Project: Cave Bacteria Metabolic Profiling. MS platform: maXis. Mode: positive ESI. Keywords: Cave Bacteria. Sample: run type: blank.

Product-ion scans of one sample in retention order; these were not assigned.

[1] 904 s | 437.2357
peak,Ion m/z,rel. int.
1,121.0974,7
2,137.1449,10
3,149.0223,12
4,153.0153,7
5,157.0894,9
6,160.1109,6
7,165.1297,15
8,172.0959,6
9,183.1471,7
10,184.8893,15
11,185.0161,6
12,186.1181,8
13,213.1607,6
14,219.0693,6
15,222.1368,7
16,250.1725,7
17,271.3142,8
18,272.8947,6
19,293.2758,6
20,311.1147,6
21,321.8646,8
22,327.2397,7
23,341.3036,8
24,389.2997,6
25,391.2711,7
26,435.2465,7
27,435.2863,6
28,437.2365,100

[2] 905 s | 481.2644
peak,Ion m/z,rel. int.
1,137.0960,7
2,152.0260,6
3,172.0996,10
4,181.1194,6
5,184.8915,5
6,185.8863,5
7,186.8864,5
8,189.0147,7
9,213.1404,5
10,231.1438,6
11,241.8824,5
12,250.8206,7
13,256.1532,5
14,275.1255,6
15,288.9888,6
16,303.7988,5
17,310.2598,5
18,342.8551,5
19,345.2406,5
20,359.8668,5
21,405.8183,6
22,410.1707,5
23,436.2946,5
24,436.9841,6
25,439.2142,5
26,441.3038,6
27,462.3612,5
28,481.2658,100

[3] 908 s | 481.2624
peak,Ion m/z,rel. int.
1,137.1310,6
2,163.9085,6
3,180.0585,4
4,181.0066,4
5,184.8889,16
6,184.9160,6
7,184.9782,6
8,194.0821,8
9,213.1230,4
10,214.1340,5
11,247.0852,6
12,252.8774,5
13,268.1149,5
14,268.9586,4
15,272.0251,5
16,281.0523,6
17,316.2016,5
18,331.3301,5
19,343.2213,5
20,372.3030,5
21,383.3299,4
22,406.4792,5
23,424.0461,5
24,434.0139,6
25,441.3037,5
26,445.3971,5
27,461.4298,5
28,481.2628,100

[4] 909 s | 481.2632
peak,Ion m/z,rel. int.
1,101.0644,7
2,110.1026,7
3,123.1162,9
4,146.0927,8
5,163.1487,7
6,170.0837,8
7,172.0961,15
8,184.8919,13
9,205.1608,7
10,231.1351,7
11,241.8827,7
12,242.9938,8
13,244.1199,9
14,283.8857,8
15,297.8075,7
16,309.2736,9
17,315.1637,8
18,345.1671,7
19,346.8088,7
20,365.2076,7
21,367.2313,9
22,369.2453,7
23,399.3259,7
24,411.3596,10
25,419.3810,8
26,422.7256,8
27,478.3268,8
28,481.2652,100

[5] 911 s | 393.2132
peak,Ion m/z,rel. int.
1,149.0238,42
2,149.0556,17
3,150.0279,9
4,153.1237,9
5,153.9907,11
6,158.9887,8
7,163.1080,10
8,171.0000,8
9,173.1015,8
10,184.8864,18
11,185.0142,9
12,208.1325,9
13,229.0786,8
14,243.0836,9
15,252.8777,12
16,255.1079,9
17,281.2193,9
18,285.8113,10
19,302.1280,8
20,317.1252,15
21,323.1536,8
22,326.1945,9
23,329.3217,8
24,349.1888,9
25,359.1887,9
26,364.1446,9
27,391.2048,8
28,393.2095,100

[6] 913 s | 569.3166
peak,Ion m/z,rel. int.
1,113.0779,10
2,132.1034,12
3,158.9621,11
4,184.8882,11
5,226.9541,11
6,243.0123,10
7,246.9323,10
8,249.1080,10
9,273.2529,11
10,284.8221,14
11,285.2973,10
12,286.8170,10
13,311.3078,15
14,345.3110,11
15,346.9530,10
16,362.2201,9
17,366.9036,10
18,368.2718,10
19,368.7335,9
20,425.8495,12
21,429.0880,9
22,447.7288,10
23,453.2853,12
24,500.3351,9
25,520.5753,11
26,522.2657,12
27,567.2977,10
28,569.3130,100

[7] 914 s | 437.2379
peak,Ion m/z,rel. int.
1,97.9672,9
2,133.0901,8
3,149.0266,8
4,154.1438,9
5,156.9452,6
6,172.0936,6
7,183.9904,8
8,184.8884,25
9,184.9164,7
10,185.8891,9
11,203.1727,6
12,204.1258,6
13,214.2625,7
14,219.2080,8
15,242.8421,6
16,252.8734,6
17,261.1600,9
18,269.0895,6
19,273.1907,7
20,275.1194,6
21,275.1689,8
22,284.8076,10
23,284.9955,7
24,303.1172,6
25,305.8157,7
26,326.6581,6
27,435.3036,6
28,437.2354,100

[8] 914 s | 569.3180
peak,Ion m/z,rel. int.
1,162.9057,10
2,184.0416,9
3,184.8896,34
4,205.1096,10
5,216.9301,14
6,226.9510,23
7,229.0817,10
8,230.9630,9
9,284.3054,9
10,285.8157,10
11,304.2118,12
12,307.1868,12
13,311.2954,12
14,312.1223,10
15,324.9036,17
16,335.8471,12
17,359.2154,9
18,361.2867,10
19,372.1657,11
20,383.3695,11
21,412.7923,14
22,414.2677,12
23,419.2306,9
24,430.5143,9
25,549.1818,13
26,566.3493,12
27,567.3065,20
28,569.3167,100

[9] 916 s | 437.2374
peak,Ion m/z,rel. int.
1,158.9588,8
2,162.9940,7
3,168.8780,10
4,182.9028,7
5,184.8911,26
6,186.1104,7
7,196.0565,9
8,201.0195,6
9,205.2180,6
10,214.0531,8
11,237.1852,7
12,245.1150,6
13,252.8894,7
14,266.8477,6
15,270.3138,7
16,275.1031,8
17,280.8431,7
18,295.1108,8
19,325.1977,5
20,341.8334,7
21,346.7944,6
22,371.2576,6
23,376.3267,6
24,389.2065,6
25,399.2429,6
26,415.9892,7
27,435.2375,7
28,437.2377,100

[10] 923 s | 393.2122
peak,Ion m/z,rel. int.
1,120.1282,10
2,128.0229,8
3,149.0247,14
4,152.0775,7
5,154.0202,10
6,156.1168,8
7,158.0837,10
8,170.9950,7
9,171.8145,7
10,173.0072,7
11,184.8837,10
12,184.9945,10
13,185.8878,11
14,198.0456,9
15,207.0698,7
16,213.0505,7
17,220.8648,7
18,233.2248,7
19,249.0985,7
20,294.1276,7
21,308.1627,7
22,309.1859,8
23,347.3306,7
24,365.7202,11
25,386.8954,9
26,388.1476,8
27,391.1891,8
28,393.2105,100

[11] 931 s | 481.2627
peak,Ion m/z,rel. int.
1,147.1227,7
2,156.0795,6
3,167.1436,6
4,172.0965,6
5,182.9185,9
6,184.8917,6
7,186.1154,7
8,201.9746,7
9,249.1078,6
10,252.1288,10
11,254.1000,7
12,259.8794,7
13,268.1150,7
14,270.0551,7
15,271.0589,6
16,286.7999,9
17,294.0525,8
18,294.8438,8
19,314.8352,7
20,317.1214,6
21,319.8920,8
22,332.8116,7
23,352.9768,6
24,362.2691,7
25,382.7153,9
26,385.1496,7
27,447.6653,8
28,481.2622,100

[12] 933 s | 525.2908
peak,Ion m/z,rel. int.
1,111.9520,8
2,172.1066,12
3,179.9681,9
4,184.7919,11
5,184.8932,8
6,211.0592,8
7,245.1116,9
8,249.1207,8
9,254.0993,8
10,257.0897,10
11,268.1218,9
12,272.9968,8
13,286.0063,11
14,301.1382,10
15,321.8686,9
16,325.2762,9
17,332.1958,10
18,344.7831,9
19,346.7829,8
20,396.2573,9
21,425.7266,8
22,446.7537,8
23,447.7794,11
24,451.8435,11
25,462.1391,9
26,522.6158,9
27,523.4139,8
28,525.2897,100

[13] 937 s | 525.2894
peak,Ion m/z,rel. int.
1,107.9647,7
2,158.9712,7
3,170.0760,8
4,172.0988,8
5,184.8901,10
6,185.8880,6
7,198.0235,10
8,222.1401,8
9,226.9595,6
10,228.9553,8
11,253.1402,7
12,254.1057,8
13,269.8661,8
14,284.8128,6
15,301.1477,7
16,304.0072,6
17,313.1661,7
18,322.1076,6
19,339.1116,9
20,370.7902,6
21,385.8097,6
22,386.2276,6
23,404.7784,7
24,455.9854,6
25,460.1931,7
26,463.6664,6
27,506.8660,9
28,525.2899,100

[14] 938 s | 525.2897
peak,Ion m/z,rel. int.
1,178.1354,9
2,184.8903,12
3,185.8915,6
4,186.1129,6
5,190.9053,7
6,240.0867,6
7,265.8806,7
8,269.8561,6
9,272.8752,8
10,284.1537,7
11,293.8415,7
12,302.1418,6
13,313.0182,7
14,317.0686,7
15,345.2372,6
16,347.8867,6
17,353.9750,8
18,362.8523,6
19,384.9120,7
20,397.2986,6
21,399.4171,7
22,428.8658,7
23,449.2486,7
24,463.0116,6
25,477.0430,7
26,500.4776,8
27,508.3079,7
28,525.2889,100

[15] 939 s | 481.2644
peak,Ion m/z,rel. int.
1,95.0884,6
2,127.0465,6
3,135.0139,6
4,147.0070,7
5,172.0944,12
6,184.8891,7
7,186.1209,6
8,187.1148,10
9,195.9894,6
10,222.0007,6
11,238.0980,7
12,243.8527,6
13,254.0992,14
14,255.1014,6
15,281.0625,6
16,294.7928,6
17,325.8103,7
18,380.8706,6
19,382.9591,6
20,389.7275,6
21,407.7590,6
22,411.7545,6
23,415.3644,6
24,433.2112,6
25,436.4858,7
26,446.0604,9
27,479.5686,8
28,481.2632,100

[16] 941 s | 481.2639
peak,Ion m/z,rel. int.
1,107.0250,7
2,148.9827,9
3,158.0828,6
4,162.9914,8
5,172.0947,11
6,183.0318,7
7,184.8867,9
8,186.1104,6
9,195.9786,5
10,208.9939,7
11,212.0830,5
12,229.1541,7
13,235.0227,7
14,235.0837,6
15,235.1629,5
16,249.9185,6
17,254.1045,11
18,256.1061,7
19,297.8146,6
20,363.8379,6
21,401.7370,5
22,408.2696,6
23,409.7489,5
24,434.2841,7
25,437.2427,5
26,439.1110,5
27,449.2533,5
28,481.2665,100

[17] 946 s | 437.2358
peak,Ion m/z,rel. int.
1,116.0696,6
2,145.1047,6
3,156.0600,6
4,172.0969,10
5,173.1017,6
6,174.9898,6
7,175.9008,8
8,184.8894,7
9,185.9206,6
10,186.9167,6
11,218.1293,6
12,219.9445,6
13,220.9125,7
14,230.1391,6
15,233.0497,6
16,251.1329,6
17,251.9306,6
18,278.8280,7
19,305.2807,7
20,306.8944,6
21,321.1953,6
22,328.8173,6
23,342.8705,7
24,358.8803,6
25,389.3437,8
26,393.2144,6
27,420.2204,6
28,437.2379,100

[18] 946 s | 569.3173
peak,Ion m/z,rel. int.
1,113.0738,10
2,129.0667,9
3,158.0804,9
4,158.9587,8
5,164.9156,11
6,164.9411,8
7,172.1093,9
8,217.0854,11
9,226.8849,12
10,226.9591,11
11,230.9872,9
12,243.0963,11
13,246.1493,11
14,259.0955,8
15,288.1655,9
16,323.0004,10
17,325.0757,10
18,353.1718,12
19,358.0561,11
20,373.0445,11
21,408.7477,9
22,410.7797,10
23,430.1104,11
24,471.0797,12
25,524.8025,9
26,532.8981,9
27,567.3030,9
28,569.3190,100

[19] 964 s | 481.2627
peak,Ion m/z,rel. int.
1,110.0709,8
2,151.0300,8
3,186.0150,7
4,214.9142,8
5,220.8843,9
6,254.0998,8
7,255.1425,7
8,257.1180,7
9,264.8716,15
10,270.1432,8
11,273.0719,8
12,280.8823,7
13,282.8847,9
14,306.1558,9
15,307.9391,8
16,315.0607,7
17,323.7967,7
18,331.0008,8
19,335.7189,8
20,336.8113,12
21,339.1110,9
22,372.3298,7
23,388.9310,9
24,396.3516,7
25,412.8964,8
26,443.8084,8
27,449.4628,8
28,481.2617,100

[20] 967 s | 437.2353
peak,Ion m/z,rel. int.
1,81.0311,12
2,99.0935,15
3,144.0860,12
4,170.9971,12
5,192.9372,11
6,218.1169,11
7,218.9867,12
8,223.8791,11
9,227.1357,11
10,231.8997,12
11,232.9271,11
12,239.0955,11
13,246.8593,14
14,248.9696,12
15,250.8739,11
16,250.8960,11
17,254.8884,17
18,255.7459,13
19,266.9183,21
20,291.8136,12
21,309.8920,11
22,317.7869,12
23,326.7434,11
24,337.1917,11
25,372.2375,15
26,389.3935,11
27,410.8589,12
28,437.2387,100

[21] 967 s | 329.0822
peak,Ion m/z,rel. int.
1,143.8577,15
2,170.8700,13
3,172.8622,94
4,178.8920,14
5,180.8857,13
6,188.0047,13
7,189.8760,21
8,190.8718,100
9,200.8671,18
10,200.8977,21
11,202.8742,46
12,204.8790,14
13,207.8841,22
14,208.8828,86
15,218.8697,20
16,220.8837,15
17,224.1052,13
18,226.8936,71
19,227.8972,15
20,228.8702,18
21,236.8803,34
22,237.9075,12
23,244.0728,14
24,246.8646,24
25,254.8891,25
26,255.7142,12
27,264.8725,25
28,282.8823,14

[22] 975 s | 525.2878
peak,Ion m/z,rel. int.
1,129.0684,14
2,132.0963,12
3,140.9228,10
4,158.9303,18
5,173.1376,11
6,185.0887,11
7,206.9264,11
8,213.1052,14
9,214.9189,28
10,216.0403,11
11,227.1729,13
12,232.9295,25
13,238.9171,11
14,248.9021,15
15,275.8608,11
16,327.6564,13
17,336.1228,12
18,355.2280,11
19,382.2442,10
20,390.1074,11
21,418.9809,13
22,441.1343,10
23,448.2368,11
24,453.4746,11
25,460.4944,12
26,509.3064,11
27,519.2687,10
28,525.2891,100

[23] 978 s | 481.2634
peak,Ion m/z,rel. int.
1,110.0710,17
2,124.0750,11
3,158.0798,16
4,172.0973,18
5,172.8449,10
6,186.9233,11
7,214.9168,21
8,226.1182,16
9,230.8907,15
10,232.9243,12
11,233.1387,10
12,240.1386,10
13,241.1138,11
14,248.9058,34
15,271.0847,12
16,287.8643,11
17,289.3096,10
18,291.9902,10
19,296.8862,11
20,328.7081,10
21,337.4107,11
22,340.1767,11
23,341.1930,10
24,355.2732,10
25,376.7998,11
26,380.4355,11
27,416.7462,11
28,481.2613,100

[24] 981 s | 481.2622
peak,Ion m/z,rel. int.
1,110.0709,12
2,129.1008,17
3,130.0710,11
4,130.1118,13
5,156.8896,20
6,158.9898,11
7,173.1327,11
8,193.7942,13
9,205.0125,13
10,214.9185,20
11,248.8994,18
12,255.0917,14
13,266.9075,23
14,290.2099,11
15,310.7606,12
16,333.9185,12
17,346.0757,11
18,354.9139,12
19,368.3134,11
20,379.2543,12
21,381.9573,20
22,403.3034,12
23,424.9840,14
24,426.4974,12
25,451.2389,11
26,458.2251,12
27,473.0565,11
28,481.2612,100

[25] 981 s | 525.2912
peak,Ion m/z,rel. int.
1,118.1386,12
2,134.8938,11
3,157.0744,10
4,159.1151,11
5,170.9270,14
6,192.9180,11
7,214.9175,24
8,232.9312,13
9,248.8969,14
10,250.9324,14
11,264.1458,11
12,284.1299,18
13,306.1906,12
14,317.0657,10
15,333.1163,11
16,339.2172,11
17,354.8390,11
18,361.4409,11
19,384.2021,15
20,396.9772,12
21,415.8504,11
22,426.4400,13
23,428.7912,11
24,440.2896,10
25,465.1521,11
26,468.4590,13
27,490.5963,11
28,525.2899,100

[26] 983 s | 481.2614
peak,Ion m/z,rel. int.
1,98.0612,12
2,120.0822,16
3,129.0842,14
4,130.0753,12
5,147.1134,12
6,172.0956,11
7,174.8971,16
8,185.0925,22
9,186.0283,11
10,200.0756,13
11,215.1413,13
12,230.8876,15
13,232.9307,12
14,255.1039,13
15,258.8065,13
16,264.8713,12
17,271.7919,13
18,272.0836,15
19,310.1506,13
20,319.0316,13
21,348.0786,12
22,354.2470,14
23,364.8570,13
24,367.0625,13
25,372.8357,12
26,428.8110,12
27,440.1011,12
28,481.2642,100

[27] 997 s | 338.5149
peak,Ion m/z,rel. int.
1,85.0450,11
2,110.0733,100
3,115.0879,12
4,116.0673,12
5,120.0836,15
6,129.1025,18
7,130.0852,16
8,143.9951,11
9,147.1141,14
10,155.0925,20
11,156.0002,10
12,170.0578,10
13,172.1155,11
14,181.1308,10
15,184.1076,13
16,209.0016,20
17,209.1324,13
18,227.0101,11
19,244.1667,24
20,248.1503,11
21,254.1481,16
22,259.1532,13
23,266.1602,11
24,269.0594,14
25,271.0733,24
26,277.1639,11
27,313.1850,17
28,323.3824,9

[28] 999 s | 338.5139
peak,Ion m/z,rel. int.
1,98.9256,15
2,110.0706,100
3,111.0901,17
4,120.0767,15
5,129.1033,47
6,130.0867,24
7,147.1131,55
8,150.1083,21
9,155.0918,19
10,195.0812,21
11,217.1310,19
12,226.1514,23
13,227.0091,22
14,231.1264,15
15,240.1392,19
16,244.1681,17
17,245.0207,19
18,248.1516,26
19,249.1351,20
20,253.8428,16
21,254.0727,21
22,266.1663,22
23,267.0975,14
24,271.0760,63
25,276.1410,15
26,279.1498,18
27,296.1648,17
28,315.0594,35

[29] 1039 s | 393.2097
peak,Ion m/z,rel. int.
1,110.0706,9
2,113.0609,7
3,116.9469,6
4,128.9716,6
5,129.1048,6
6,130.0982,6
7,165.0366,6
8,166.0976,8
9,179.0650,6
10,241.0238,8
11,255.1109,6
12,262.9810,6
13,267.0798,13
14,272.1302,6
15,285.0919,11
16,285.1595,6
17,306.1942,6
18,307.1394,6
19,309.1505,13
20,311.0679,12
21,311.1706,7
22,327.1666,7
23,329.0794,7
24,329.1745,7
25,331.0914,8
26,337.2194,6
27,347.1891,13
28,393.2084,100

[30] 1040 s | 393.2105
peak,Ion m/z,rel. int.
1,120.0823,5
2,137.0749,5
3,144.0024,5
4,149.0212,7
5,156.9970,5
6,169.0169,4
7,171.1088,5
8,189.0475,5
9,199.1406,7
10,218.0669,5
11,245.1671,5
12,249.1452,5
13,251.0835,5
14,254.0443,5
15,255.9080,5
16,267.0774,7
17,309.1500,8
18,311.1688,9
19,327.1689,5
20,328.0813,4
21,329.0870,8
22,329.1725,10
23,336.2105,5
24,347.1876,8
25,350.1848,5
26,365.1991,5
27,385.2350,5
28,393.2089,100

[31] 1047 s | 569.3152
peak,Ion m/z,rel. int.
1,110.0739,3
2,149.0664,2
3,173.0986,2
4,195.1135,2
5,197.1401,2
6,201.0330,2
7,211.1444,2
8,212.1527,2
9,288.0095,2
10,324.6699,2
11,356.9087,2
12,368.0233,2
13,375.4391,2
14,387.3095,2
15,392.9042,2
16,402.0586,2
17,414.1979,3
18,423.1540,2
19,429.7505,2
20,436.7885,2
21,452.4681,3
22,458.7561,2
23,483.5636,2
24,507.8320,2
25,520.5019,2
26,550.3129,2
27,560.7335,2
28,569.3151,100

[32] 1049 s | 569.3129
peak,Ion m/z,rel. int.
1,101.0581,6
2,110.0689,8
3,112.0863,6
4,134.0683,6
5,169.0920,6
6,172.1010,8
7,177.0991,6
8,197.1286,8
9,198.1242,6
10,202.8973,6
11,209.0926,6
12,228.1102,6
13,335.0232,6
14,353.0995,7
15,369.2061,6
16,387.0765,8
17,398.2649,6
18,399.0865,6
19,421.9033,6
20,436.2648,6
21,455.1567,6
22,470.2240,6
23,514.7896,7
24,521.4180,7
25,525.6888,6
26,527.6870,6
27,528.2122,13
28,569.3135,100

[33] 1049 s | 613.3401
peak,Ion m/z,rel. int.
1,136.0968,11
2,182.0884,11
3,183.1478,13
4,191.8975,11
5,200.1376,13
6,227.0038,10
7,235.1133,13
8,242.2315,12
9,253.1191,13
10,300.1128,11
11,301.1537,10
12,324.6661,13
13,375.0923,11
14,386.3475,13
15,405.1172,14
16,415.7160,14
17,415.9957,12
18,420.7486,11
19,429.9933,13
20,450.2971,14
21,469.8146,11
22,512.0286,12
23,512.7485,11
24,520.4607,12
25,532.5198,12
26,539.7828,11
27,608.3046,15
28,613.3412,100

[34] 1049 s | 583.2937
peak,Ion m/z,rel. int.
1,109.1013,13
2,110.0735,13
3,118.0412,13
4,138.0680,13
5,141.1400,14
6,147.1152,13
7,165.0733,18
8,165.1065,13
9,183.1468,13
10,197.1311,15
11,203.8980,13
12,266.9084,13
13,337.2280,14
14,398.7212,13
15,405.4253,14
16,454.0421,16
17,471.2375,15
18,473.7782,13
19,473.8171,17
20,485.1206,14
21,499.3518,13
22,509.6833,13
23,521.2047,13
24,522.1263,13
25,525.2831,15
26,541.2895,13
27,548.7329,14
28,583.2962,100

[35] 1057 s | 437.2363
peak,Ion m/z,rel. int.
1,110.0710,11
2,124.0417,13
3,129.1009,39
4,130.0867,12
5,136.0769,12
6,140.0864,12
7,142.0128,12
8,155.0479,11
9,159.0969,12
10,171.1140,23
11,172.0957,14
12,174.1383,13
13,175.1128,11
14,184.1093,11
15,194.1178,17
16,205.0234,11
17,215.1326,13
18,237.0925,12
19,283.0801,17
20,286.8264,14
21,295.1985,16
22,328.0128,12
23,367.3408,11
24,378.8204,11
25,387.1724,12
26,392.1754,14
27,402.7163,13
28,437.2378,100

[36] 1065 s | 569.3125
peak,Ion m/z,rel. int.
1,86.9712,12
2,110.0731,14
3,120.0844,11
4,122.0990,16
5,172.0997,13
6,197.1218,13
7,202.1062,13
8,215.1064,12
9,239.0984,12
10,299.2044,12
11,328.9531,12
12,332.1804,12
13,349.8685,14
14,350.9648,13
15,353.8956,13
16,358.1225,14
17,372.1530,12
18,376.6800,11
19,385.8515,13
20,423.2109,14
21,427.9390,13
22,438.3141,12
23,449.7826,12
24,452.2776,13
25,473.2289,13
26,550.2473,13
27,559.7299,12
28,569.3130,100

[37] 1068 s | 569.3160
peak,Ion m/z,rel. int.
1,116.0477,13
2,116.0691,12
3,129.1031,20
4,130.0911,14
5,159.0960,14
6,183.0095,12
7,204.1052,12
8,211.1248,15
9,235.1162,12
10,254.1460,12
11,276.1018,14
12,323.2384,13
13,342.1775,14
14,355.2578,12
15,383.2085,12
16,393.0692,12
17,406.8192,14
18,427.2153,13
19,436.7672,13
20,442.2094,14
21,461.3393,16
22,480.2510,15
23,482.0954,16
24,486.8058,16
25,495.2690,14
26,503.9730,13
27,511.8844,13
28,569.3152,100

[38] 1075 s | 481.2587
peak,Ion m/z,rel. int.
1,93.0462,10
2,173.0891,10
3,173.9750,9
4,178.1051,13
5,185.1611,9
6,193.1324,9
7,210.0973,9
8,227.0478,10
9,232.0592,9
10,243.9723,12
11,245.0700,9
12,251.1594,13
13,273.1494,11
14,275.0438,10
15,289.9680,10
16,291.1913,9
17,315.1510,11
18,332.0741,9
19,337.9718,10
20,338.9518,9
21,349.0942,9
22,363.7289,10
23,384.4183,9
24,399.0293,9
25,418.9183,9
26,453.2105,9
27,462.1749,10
28,481.2597,100

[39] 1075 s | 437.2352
peak,Ion m/z,rel. int.
1,102.0593,9
2,154.9681,9
3,157.9067,12
4,158.9701,9
5,159.0904,11
6,172.0960,16
7,188.0747,9
8,208.8602,9
9,211.1445,9
10,235.1337,9
11,238.1579,9
12,241.9862,11
13,244.0872,11
14,245.0073,9
15,256.1277,9
16,258.1472,9
17,290.0831,8
18,313.1639,11
19,315.1969,10
20,341.9447,9
21,363.9185,9
22,371.2088,9
23,389.0270,9
24,393.1782,10
25,394.1327,9
26,400.6948,9
27,421.8159,11
28,437.2351,100

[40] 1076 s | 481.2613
peak,Ion m/z,rel. int.
1,129.1033,15
2,158.0769,17
3,172.0958,8
4,173.1292,8
5,174.1035,9
6,198.1229,8
7,198.8987,8
8,209.0873,9
9,211.8933,9
10,212.0814,8
11,215.1348,8
12,237.1559,9
13,245.0603,8
14,248.0786,8
15,254.0629,8
16,283.2613,8
17,286.1424,8
18,297.1645,8
19,315.1300,8
20,321.9557,9
21,331.2054,9
22,333.1654,8
23,346.1813,9
24,349.1501,9
25,378.9970,8
26,412.3413,10
27,423.0745,9
28,481.2603,100

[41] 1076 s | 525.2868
peak,Ion m/z,rel. int.
1,47.9537,10
2,147.1123,20
3,155.0894,12
4,167.1016,13
5,171.1160,12
6,181.0218,11
7,207.1430,11
8,212.1422,12
9,220.1611,12
10,220.9522,11
11,227.1334,12
12,229.0020,11
13,244.8705,13
14,248.9184,10
15,251.1122,10
16,254.1072,10
17,266.0638,10
18,280.0987,10
19,318.7395,11
20,351.0060,11
21,359.6614,11
22,406.9503,10
23,425.9947,10
24,429.7899,14
25,481.1212,11
26,495.0596,10
27,517.1537,12
28,525.2892,100

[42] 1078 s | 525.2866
peak,Ion m/z,rel. int.
1,119.0691,11
2,120.9855,11
3,172.1013,9
4,186.1121,12
5,194.0233,11
6,228.0948,9
7,251.0748,10
8,263.9867,8
9,268.1218,8
10,271.1561,11
11,292.9788,9
12,301.0186,9
13,309.1621,9
14,330.8769,8
15,346.0931,9
16,413.0204,9
17,429.9760,9
18,444.2511,10
19,447.2686,9
20,449.0865,9
21,450.2752,9
22,463.3004,10
23,483.7853,9
24,494.2734,11
25,499.3465,9
26,509.2517,9
27,523.2922,10
28,525.2889,100

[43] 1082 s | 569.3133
peak,Ion m/z,rel. int.
1,74.9287,11
2,130.0999,9
3,135.0041,12
4,158.9753,10
5,171.1161,11
6,177.9806,12
7,213.0902,11
8,215.9959,9
9,233.0022,11
10,233.9255,11
11,236.1226,13
12,249.1005,10
13,299.0661,11
14,319.1374,10
15,320.9260,9
16,328.8693,10
17,337.1176,10
18,340.1280,10
19,341.2324,11
20,353.7974,11
21,360.9521,10
22,364.1844,12
23,384.8710,10
24,391.0610,10
25,395.0057,12
26,412.3780,11
27,477.1143,10
28,569.3128,100

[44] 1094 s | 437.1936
peak,Ion m/z,rel. int.
1,155.1120,12
2,164.9352,12
3,172.0928,12
4,175.0073,14
5,179.1416,15
6,182.1684,13
7,198.9607,13
8,212.0914,16
9,213.0933,21
10,226.9525,12
11,237.1564,14
12,252.2701,12
13,259.0941,13
14,310.7878,14
15,313.1998,13
16,317.0814,13
17,327.0733,12
18,330.1000,14
19,337.2056,13
20,349.2362,12
21,355.1863,13
22,366.1601,13
23,370.3255,16
24,372.9696,12
25,397.0474,13
26,418.0328,13
27,422.4214,14
28,437.1946,100

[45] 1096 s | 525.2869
peak,Ion m/z,rel. int.
1,105.1022,6
2,145.0634,7
3,164.8994,6
4,187.1468,6
5,209.0848,6
6,216.8647,6
7,226.1447,6
8,247.0939,6
9,249.1119,8
10,254.0951,6
11,283.1783,6
12,295.1434,7
13,297.1993,6
14,299.1637,6
15,301.1339,11
16,317.1027,6
17,321.2007,7
18,321.2399,6
19,327.1632,7
20,338.2102,7
21,349.1820,7
22,349.2660,7
23,408.1028,6
24,420.0837,7
25,437.1947,6
26,443.7989,6
27,465.3480,6
28,525.2889,100

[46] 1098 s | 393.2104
peak,Ion m/z,rel. int.
1,119.0731,13
2,162.9653,10
3,164.9379,9
4,165.0865,15
5,173.0643,9
6,189.0416,9
7,189.1209,11
8,210.1354,9
9,212.0097,9
10,238.0697,11
11,239.0798,9
12,241.0448,10
13,250.0022,10
14,254.1682,9
15,258.0810,10
16,268.0753,12
17,278.1202,10
18,295.1402,11
19,300.1608,12
20,308.1933,14
21,311.1700,13
22,325.2428,11
23,328.1782,9
24,337.1074,12
25,337.2132,10
26,350.1695,15
27,391.2533,11
28,393.2097,100

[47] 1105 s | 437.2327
peak,Ion m/z,rel. int.
1,111.0803,9
2,140.1425,9
3,159.9669,7
4,172.0966,12
5,176.9876,7
6,194.0842,8
7,197.1311,7
8,201.1621,6
9,213.1106,8
10,220.0169,6
11,232.0959,6
12,244.9331,7
13,248.0664,7
14,263.2379,7
15,267.1547,6
16,303.1156,8
17,312.1663,7
18,339.1867,7
19,345.3021,8
20,351.0623,7
21,367.1761,6
22,379.2791,8
23,389.3375,8
24,392.2138,9
25,403.2261,6
26,407.2516,6
27,435.0151,7
28,437.2346,100

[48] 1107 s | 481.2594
peak,Ion m/z,rel. int.
1,170.0000,8
2,172.0994,14
3,173.1006,6
4,184.0596,6
5,185.8844,6
6,189.0469,7
7,196.1807,5
8,203.0244,6
9,211.1478,5
10,212.0847,6
11,218.8656,5
12,219.9344,5
13,220.0494,5
14,237.0003,6
15,240.0826,6
16,254.0986,11
17,265.2154,5
18,273.1762,6
19,288.1235,6
20,289.1501,6
21,297.9640,6
22,303.8013,5
23,305.2096,5
24,419.3221,6
25,423.1080,6
26,433.2758,6
27,454.1811,7
28,481.2626,100

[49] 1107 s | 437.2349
peak,Ion m/z,rel. int.
1,140.0697,8
2,147.1198,7
3,162.0175,7
4,172.0954,8
5,184.8901,7
6,202.9960,9
7,212.0839,9
8,219.0303,8
9,236.1564,8
10,246.2135,8
11,249.1102,8
12,257.1492,9
13,259.1005,8
14,267.1206,7
15,267.2880,10
16,271.1431,8
17,272.0964,7
18,283.2752,9
19,290.0939,8
20,293.0741,8
21,296.1927,8
22,322.1561,8
23,325.1492,8
24,357.1107,9
25,381.1485,8
26,392.2809,8
27,405.8931,7
28,437.2362,100

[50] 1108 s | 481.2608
peak,Ion m/z,rel. int.
1,116.9937,5
2,120.9898,6
3,158.9077,5
4,164.0835,6
5,172.0986,14
6,186.1120,5
7,219.1361,6
8,222.1508,5
9,231.0946,5
10,238.9873,5
11,240.0856,6
12,243.0174,4
13,255.1003,5
14,260.1182,5
15,272.0438,5
16,281.9584,7
17,305.1573,6
18,314.9963,5
19,316.1863,5
20,349.2360,5
21,389.3649,6
22,400.7154,5
23,436.3594,5
24,441.2953,5
25,446.4280,5
26,461.4324,5
27,479.2400,5
28,481.2598,100

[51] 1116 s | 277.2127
peak,Ion m/z,rel. int.
1,121.0280,12
2,149.0233,100
3,150.0265,10
